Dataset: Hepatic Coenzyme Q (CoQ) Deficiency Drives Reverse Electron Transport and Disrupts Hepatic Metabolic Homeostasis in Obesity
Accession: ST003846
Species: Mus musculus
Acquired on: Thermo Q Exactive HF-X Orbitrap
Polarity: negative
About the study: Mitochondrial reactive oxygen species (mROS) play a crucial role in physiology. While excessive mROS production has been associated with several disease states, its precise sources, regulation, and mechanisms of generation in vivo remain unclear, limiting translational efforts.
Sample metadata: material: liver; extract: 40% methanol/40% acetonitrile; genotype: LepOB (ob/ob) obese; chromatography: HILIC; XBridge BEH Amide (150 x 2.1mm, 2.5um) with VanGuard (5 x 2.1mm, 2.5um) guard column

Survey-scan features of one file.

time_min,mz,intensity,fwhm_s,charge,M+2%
5.13,411.984,1.6e5,18,-,-
5.13,125.013,8.6e4,27,-,-
5.13,668.030,7.1e4,20,-,-
5.13,536.998,6.2e4,13,-,-
5.13,208.006,5.9e4,28,-,-
5.13,119.976,5.3e4,14,-,-
5.13,793.046,5.1e4,18,-,-
5.13,157.871,4.6e4,25,-,-
5.13,815.028,3.8e4,20,-,-
5.13,283.992,3.7e4,28,-,-
5.13,487.142,2.8e4,9,-,-
5.13,125.977,1.5e4,6,-,-
5.15,123.957,1.6e5,10,-,-
5.15,683.996,3.7e4,18,-,-
5.17,128.035,1.8e5,6,-,-
5.17,304.071,1.7e5,14,-,-
5.17,182.922,5.9e4,19,-,-
5.17,88.040,3.0e4,10,-,-
5.17,439.986,2.6e4,21,-,-
5.19,334.081,1.9e5,8,-,-
5.19,352.122,1.9e5,4,-,-
5.19,222.135,1.5e5,6,-,-
5.19,239.986,4.4e4,35,-,-
5.19,321.989,4.0e4,11,-,-
5.19,403.992,3.3e4,5,-,-
5.19,328.006,2.6e4,6,-,-
5.21,220.996,2.0e5,47,-,-
5.21,119.976,1.6e5,6,-,-
5.21,76.970,1.4e5,11,-,-
5.21,208.985,1.3e5,6,-,-
5.21,311.975,3.7e4,4,-,-
5.21,163.025,2.4e4,5,-,-
5.21,155.947,2.3e4,11,-,-
5.21,96.970,2.0e4,15,-,-
5.21,252.970,1.9e4,10,-,-
5.21,164.929,1.8e4,17,-,-
5.21,175.953,1.7e4,16,-,-
5.21,234.921,1.7e4,15,-,-
5.23,232.979,7.7e4,11,-,-
5.23,140.986,5.5e4,35,-,-
5.23,208.935,4.9e4,10,-,-
5.23,216.944,2.7e4,45,-,-
5.23,247.040,1.8e4,5,-,-
5.25,146.046,8.4e4,6,-,-
5.25,236.953,3.8e4,10,-,-
5.25,262.070,3.0e4,6,-,-
5.25,132.840,2.8e4,26,-,-
5.27,245.043,5.3e4,9,-,-
5.27,141.108,4.3e4,11,-,-
5.27,140.925,4.1e4,28,-,-
5.27,180.813,2.3e4,21,-,-
5.27,134.779,2.2e4,10,-,-
5.27,132.952,2.0e4,10,-,-
5.27,209.067,2.0e4,10,-,-
5.27,118.927,2.0e4,10,-,-
5.27,228.994,1.6e4,11,-,-
5.30,180.924,1.8e5,18,-,-
5.30,374.992,1.8e5,42,1,-
5.30,234.976,1.6e5,110,-,-
5.30,256.996,1.5e5,13,-,-
5.30,338.999,1.1e5,12,1,-
5.30,178.815,9.8e4,66,-,-
5.30,173.958,9.6e4,13,1,-
5.30,117.929,8.4e4,14,-,-
5.30,263.013,6.9e4,18,-,-
5.30,232.925,6.3e4,11,-,-
5.30,456.995,5.9e4,13,-,-
5.30,142.999,5.2e4,12,-,-
5.30,421.002,5.2e4,12,-,-
5.30,143.916,5.1e4,17,-,-
5.30,196.902,4.9e4,13,-,-
5.30,286.974,4.8e4,9,-,-
5.30,176.984,4.3e4,12,-,-
5.30,332.982,3.9e4,13,-,-
5.30,498.984,3.6e4,10,-,-
5.30,173.057,3.2e4,9,-,-
5.30,99.926,3.1e4,22,-,-
5.30,414.985,3.0e4,10,-,-
5.30,184.919,3.0e4,41,-,-
5.30,486.974,2.7e4,12,-,-
5.30,158.119,2.6e4,5,-,-
5.30,416.981,2.6e4,10,-,-
5.30,146.966,2.6e4,9,-,-
5.30,100.986,2.4e4,9,-,-
5.30,352.946,2.3e4,10,-,-
5.30,217.178,2.1e4,13,-,-
5.30,254.015,2.0e4,12,-,-
5.30,334.978,2.0e4,13,-,-
5.30,545.015,1.9e4,10,-,-
5.30,216.827,1.9e4,11,-,-
5.30,444.963,1.8e4,8,-,-
5.30,235.954,1.6e4,10,-,-
5.30,456.973,1.5e4,6,-,-
5.32,181.010,1.1e5,13,-,-
5.32,195.906,6.4e4,10,-,-
5.32,204.971,6.3e4,12,-,-
5.32,322.967,5.4e4,10,-,-
5.32,404.971,4.0e4,12,-,-
5.32,146.082,3.8e4,5,-,-
5.32,272.883,3.4e4,6,-,-
5.32,254.961,2.5e4,13,-,-
5.32,362.960,2.5e4,8,-,-
5.32,368.977,2.5e4,10,-,-
5.32,240.964,2.3e4,10,-,-
5.32,346.929,2.2e4,8,-,-
5.32,175.996,2.2e4,16,-,-
5.32,280.957,1.8e4,10,-,-
5.32,136.892,1.5e4,10,-,-
5.34,217.063,2.6e4,25,-,-
5.34,270.943,2.5e4,10,-,-
5.34,118.970,1.6e4,8,-,-
5.36,158.993,3.1e4,20,-,-
5.36,102.056,3.0e4,7,-,-
5.36,180.943,2.0e4,11,-,-
5.36,236.916,1.9e4,14,-,-
5.36,118.927,1.7e4,20,-,-
5.36,100.969,1.6e4,13,-,-
5.39,139.051,5.5e4,8,-,-
5.39,128.072,5.5e4,5,-,-
5.39,159.887,4.8e4,26,-,-
5.39,236.950,3.6e4,5,-,-
5.41,280.078,2.9e4,9,-,-
5.41,98.907,2.5e4,19,-,-
5.43,84.009,1.1e5,7,-,-
5.43,274.061,8.9e4,8,-,-
5.43,213.970,6.9e4,6,-,-
5.43,105.019,6.1e4,12,-,-
5.43,356.064,5.4e4,8,-,-
5.43,163.061,5.1e4,8,-,-
5.43,141.047,4.7e4,12,-,-
5.43,261.029,3.5e4,5,-,-
5.43,215.968,3.3e4,6,-,-
5.43,206.031,2.7e4,13,-,-
5.43,304.901,2.5e4,5,-,-
5.43,125.006,1.8e4,10,-,-
5.43,116.900,1.5e4,19,-,-
5.45,156.997,2.0e5,37,-,-
5.45,196.073,1.9e5,6,-,-
5.45,225.796,1.8e5,17,-,-
5.45,276.955,1.6e5,13,-,-
5.45,114.920,1.5e5,17,-,-
5.45,160.908,1.5e5,16,-,-
5.45,304.071,1.3e5,13,-,-
5.45,235.974,1.3e5,110,-,-
5.45,137.918,1.3e5,16,-,-
5.45,155.046,1.2e5,5,-,-
5.45,278.952,1.1e5,13,-,-
5.45,72.017,8.6e4,14,-,-
5.45,179.100,5.7e4,9,-,-
5.45,252.066,5.3e4,6,-,-
5.45,139.916,3.5e4,16,-,-
5.45,97.976,3.5e4,45,-,-
5.45,140.925,3.4e4,9,-,-
5.45,179.187,3.3e4,10,-,-
5.45,141.109,3.2e4,8,-,-
5.45,145.062,3.2e4,6,-,-
5.45,128.918,2.7e4,10,-,-
5.45,89.040,2.5e4,8,-,-
5.45,259.029,2.5e4,8,-,-
5.45,89.070,1.9e4,9,-,-
5.45,308.099,1.6e4,9,-,-
5.45,473.239,1.6e4,10,-,-
5.47,125.024,1.5e5,9,-,-
5.47,367.136,9.9e4,6,-,-
5.47,128.035,6.2e4,16,-,-
5.47,195.051,6.0e4,16,-,-
5.47,293.971,5.8e4,5,-,-
5.47,295.969,4.0e4,5,-,-
5.47,252.945,3.9e4,10,-,-
5.47,178.924,3.5e4,8,-,-
5.47,224.023,3.2e4,40,-,-
5.47,132.896,3.1e4,9,-,-
5.47,311.006,3.0e4,14,-,-
5.47,402.991,2.9e4,17,-,-
5.47,173.082,2.9e4,17,-,-
5.47,150.049,2.7e4,13,-,-
5.47,181.917,2.7e4,16,-,-
5.47,86.033,2.7e4,12,-,-
5.47,280.950,2.6e4,12,-,-
5.47,125.072,2.5e4,5,-,-
5.47,131.071,2.5e4,32,-,-
5.47,204.968,2.4e4,13,-,-
5.47,238.985,2.3e4,13,-,-
5.47,253.773,2.1e4,8,-,-
5.47,238.757,2.1e4,6,-,-
5.47,88.012,2.0e4,13,-,-
5.47,254.942,1.9e4,12,-,-
5.47,88.978,1.7e4,9,-,-
5.49,116.918,6.9e4,17,-,-
5.49,501.051,6.8e4,14,-,-
5.49,201.038,5.2e4,13,-,-
5.49,359.027,3.2e4,12,-,-
5.49,160.977,3.1e4,13,-,-
5.49,117.056,2.7e4,32,-,-
5.49,251.838,2.5e4,11,-,-
5.49,178.969,2.3e4,9,-,-
5.49,179.143,2.2e4,12,-,-
5.49,314.971,1.6e4,14,-,-
5.49,133.051,1.6e4,16,-,-
5.51,305.023,1.8e5,38,1,-
